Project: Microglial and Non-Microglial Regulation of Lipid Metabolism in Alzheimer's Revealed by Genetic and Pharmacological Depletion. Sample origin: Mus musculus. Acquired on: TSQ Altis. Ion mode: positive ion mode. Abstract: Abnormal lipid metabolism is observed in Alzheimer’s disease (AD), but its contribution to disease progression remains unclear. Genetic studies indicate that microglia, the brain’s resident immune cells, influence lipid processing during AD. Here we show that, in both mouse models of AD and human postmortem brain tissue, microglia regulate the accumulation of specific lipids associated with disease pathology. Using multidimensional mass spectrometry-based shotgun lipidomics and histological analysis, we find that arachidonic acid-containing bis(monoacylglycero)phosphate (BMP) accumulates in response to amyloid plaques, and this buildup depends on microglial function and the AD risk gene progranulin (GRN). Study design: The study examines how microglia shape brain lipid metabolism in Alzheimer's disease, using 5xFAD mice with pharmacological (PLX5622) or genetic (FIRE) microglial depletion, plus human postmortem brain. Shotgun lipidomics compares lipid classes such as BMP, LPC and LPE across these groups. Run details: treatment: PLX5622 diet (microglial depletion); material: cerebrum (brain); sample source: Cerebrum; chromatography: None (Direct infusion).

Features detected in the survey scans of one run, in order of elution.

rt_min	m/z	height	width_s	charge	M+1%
9.15	900.5	1.9e5	4	1	31
9.15	559.2	1.9e5	7	-	-
9.15	560.2	1.8e5	8	-	-
9.15	415.2	1.6e5	7	-	-
9.15	459.2	1.6e5	12	-	-
9.15	688.4	1.6e5	12	-	-
9.15	549.3	1.6e5	18	-	-
9.15	588.4	1.5e5	5	1	50
9.15	507.2	1.3e5	13	-	-
9.15	587.6	1.3e5	7	-	-
9.15	445.1	6.5e4	9	-	-
9.15	830.3	6.5e4	20	-	-
9.15	455.1	6.3e4	13	-	-
9.15	426.3	5.0e4	21	-	-
9.15	581.9	4.0e4	20	-	-
9.15	941.6	4.0e4	16	-	-
9.15	930.5	3.9e4	10	-	-
9.17	503.2	2.2e5	9	-	-
9.17	647.4	2.2e5	7	-	-
9.17	368.2	2.1e5	12	-	-
9.17	418.2	2.0e5	12	-	-
9.17	407.2	1.8e5	12	1	44
9.17	837.5	1.7e5	8	-	-
9.17	569.2	1.5e5	14	-	-
9.17	369.1	1.3e5	10	-	-
9.17	419.2	1.0e5	21	-	-
9.17	508.2	1.0e5	18	-	-
9.17	443.2	9.1e4	10	-	-
9.17	460.2	8.2e4	22	-	-
9.17	886.3	5.6e4	12	-	-
9.17	594.2	5.1e4	13	-	-
9.17	703.0	4.5e4	14	-	-
9.17	513.8	4.2e4	10	-	-
9.20	544.3	2.2e5	5	-	-
9.20	625.3	2.0e5	5	-	-
9.20	911.5	1.2e5	8	-	-
9.20	485.2	1.1e5	20	-	-
9.20	595.1	9.0e4	12	-	-
9.20	596.3	8.0e4	17	-	-
9.20	690.0	7.0e4	10	-	-
9.20	650.7	6.7e4	10	-	-
9.20	487.1	6.5e4	17	-	-
9.20	607.7	5.6e4	13	-	-
9.20	518.3	4.6e4	13	-	-
9.22	433.1	2.1e5	5	-	-
9.22	545.2	1.7e5	8	-	-
9.22	591.2	1.6e5	5	-	-
9.22	726.5	1.5e5	9	-	-
9.22	536.3	1.2e5	18	-	-
9.22	592.2	1.1e5	13	-	-
9.22	480.2	5.1e4	22	-	-
9.22	398.1	4.6e4	16	-	-
9.22	538.6	4.2e4	12	-	-
9.22	444.8	4.0e4	8	-	-
9.22	919.5	3.8e4	10	-	-
9.22	925.4	3.4e4	8	-	-
9.22	927.7	3.3e4	9	-	-
9.24	393.1	2.5e5	22	-	-
9.24	609.3	2.0e5	5	1	45
9.24	531.2	2.0e5	5	-	-
9.24	437.2	2.0e5	23	-	-
9.24	496.2	1.8e5	12	-	-
9.24	481.2	1.7e5	21	-	-
9.24	498.1	7.2e4	13	-	-
9.24	592.8	7.2e4	10	-	-
9.24	586.3	4.5e4	18	-	-
9.24	883.1	4.1e4	10	-	-
9.24	623.9	4.0e4	10	-	-
9.24	578.3	3.9e4	9	-	-
9.24	668.1	3.7e4	7	-	-
9.26	435.2	2.5e5	8	1	25
9.26	434.3	2.2e5	8	-	-
9.26	352.1	7.7e4	20	-	-
9.26	564.2	6.5e4	18	-	-
9.26	563.7	6.2e4	16	-	-
9.26	524.2	6.1e4	22	-	-
9.26	430.9	4.6e4	12	-	-
9.26	586.8	4.6e4	17	-	-
9.26	655.2	3.6e4	10	-	-
9.28	683.5	1.4e5	8	-	-
9.28	728.4	1.2e5	13	-	-
9.28	456.2	1.0e5	5	-	-
9.28	457.3	1.0e5	7	-	-
9.28	383.1	6.8e4	22	-	-
9.28	634.1	6.7e4	16	-	-
9.28	804.8	5.7e4	9	-	-
9.28	527.3	5.2e4	14	-	-
9.28	552.1	4.5e4	9	-	-
9.28	717.2	4.4e4	12	-	-
9.31	664.2	1.2e5	8	-	-
9.31	515.1	7.5e4	21	-	-
9.31	527.1	7.4e4	22	-	-
9.31	514.3	6.3e4	14	-	-
9.31	450.8	5.5e4	10	-	-
9.31	705.1	4.3e4	21	-	-
9.31	401.1	3.2e4	9	-	-
9.33	476.2	1.2e5	9	-	-
9.33	475.2	1.0e5	13	-	-
9.33	666.9	3.7e4	10	-	-
9.33	851.2	3.4e4	13	-	-
9.33	678.1	2.9e4	7	-	-
9.35	573.4	2.5e5	5	-	-
9.35	754.7	9.8e4	12	-	-
9.35	361.1	8.1e4	22	-	-
9.35	430.0	6.6e4	8	-	-
9.35	541.9	5.9e4	16	-	-
9.37	718.0	5.0e4	12	-	-
12.04	948.9	2.5e5	27	-	-
12.06	938.1	2.5e5	5	-	-
12.06	989.0	2.0e5	7	-	-
12.08	904.7	2.5e5	6	-	-
12.08	600.8	2.2e5	5	-	-
12.09	993.9	2.5e5	20	-	-
12.09	978.5	2.5e5	7	-	-
12.09	885.1	2.2e5	6	-	-
12.09	582.8	2.2e5	8	-	-
12.11	934.2	2.3e5	11	-	-
12.13	935.4	2.5e5	8	-	-
12.13	987.2	2.4e5	5	-	-
12.13	923.9	2.3e5	6	-	-
12.13	566.8	2.1e5	7	-	-
12.14	609.4	2.3e5	14	-	-
12.14	661.9	2.2e5	9	-	-
12.16	919.1	2.5e5	28	-	-
12.16	545.7	2.4e5	10	-	-
12.16	610.1	1.9e5	33	-	-
12.18	638.9	2.5e5	22	-	-
12.18	642.7	2.3e5	19	-	-
12.18	978.9	2.1e5	14	-	-
12.19	954.4	2.5e5	23	-	-
12.19	640.1	2.2e5	12	-	-
12.19	874.9	2.1e5	13	-	-
12.21	882.9	2.2e5	7	-	-
12.23	574.1	2.3e5	11	-	-
12.24	975.2	2.3e5	19	-	-
12.24	991.8	1.9e5	10	-	-
12.28	924.1	2.5e5	13	-	-
12.28	665.1	2.4e5	5	-	-
12.29	872.0	2.1e5	6	-	-
12.29	609.6	1.6e5	4	-	-
12.31	635.7	2.5e5	10	-	-
12.31	983.5	2.3e5	22	-	-
12.31	608.9	1.9e5	8	-	-
12.33	902.0	2.4e5	11	-	-
12.34	541.9	2.0e5	8	-	-
12.36	967.8	2.4e5	32	-	-
12.36	612.8	2.0e5	12	-	-
12.36	611.7	1.9e5	18	-	-
12.38	643.8	2.4e5	8	-	-
12.38	669.8	2.2e5	10	-	-
12.41	935.4	2.2e5	11	-	-
12.43	639.2	2.2e5	6	-	-
12.46	996.0	2.5e5	19	-	-
12.46	891.4	2.5e5	15	-	-
12.46	947.5	2.4e5	14	-	-
12.46	873.0	2.3e5	8	-	-
12.46	665.1	2.3e5	21	-	-
12.46	939.1	2.3e5	20	-	-
12.46	617.7	2.3e5	12	-	-
12.48	982.2	2.4e5	32	-	-
12.48	978.1	2.4e5	42	-	-
12.48	560.7	1.4e5	9	-	-
12.53	668.7	2.5e5	6	-	-
12.53	962.2	2.4e5	19	-	-
12.53	670.8	2.1e5	7	-	-
12.58	959.0	2.4e5	6	-	-
12.58	545.7	2.3e5	10	-	-
12.58	512.4	1.7e5	12	-	-
12.59	903.2	2.2e5	18	-	-
12.61	584.4	2.3e5	37	-	-
12.61	554.9	1.8e5	9	-	-
12.63	932.8	2.5e5	27	-	-
12.63	932.0	2.2e5	25	-	-
12.63	640.7	2.1e5	29	-	-
12.66	890.3	2.4e5	9	-	-
12.66	570.0	2.0e5	19	-	-
12.66	636.0	1.9e5	13	-	-
12.68	576.9	2.3e5	19	-	-
12.68	967.1	1.9e5	21	-	-
12.69	915.3	2.5e5	11	-	-
12.69	979.2	2.3e5	24	-	-
12.69	982.6	2.3e5	24	-	-
12.71	649.8	2.3e5	9	-	-
12.71	611.8	2.2e5	10	-	-
12.73	634.8	2.1e5	6	-	-
12.73	583.9	1.9e5	6	-	-
12.74	562.4	2.1e5	14	-	-
12.74	542.7	1.6e5	8	-	-
12.76	608.0	1.5e5	25	-	-
12.78	512.2	1.9e5	17	-	-
12.78	628.1	1.8e5	15	-	-
12.79	893.9	2.5e5	13	-	-
12.79	534.5	2.1e5	7	-	-
12.79	564.2	1.8e5	10	-	-
12.81	874.2	2.5e5	8	-	-
12.81	937.2	2.3e5	15	1	95
12.81	576.0	2.3e5	10	-	-
12.83	910.2	2.5e5	8	-	-
12.83	720.3	2.2e5	7	-	-
12.84	561.7	2.4e5	5	-	-
12.84	958.3	2.4e5	5	-	-
12.86	546.7	1.5e5	8	-	-
12.89	649.0	2.1e5	9	-	-
12.91	609.1	2.4e5	17	-	-
12.91	996.1	2.3e5	7	-	-
12.93	955.2	2.3e5	24	-	-
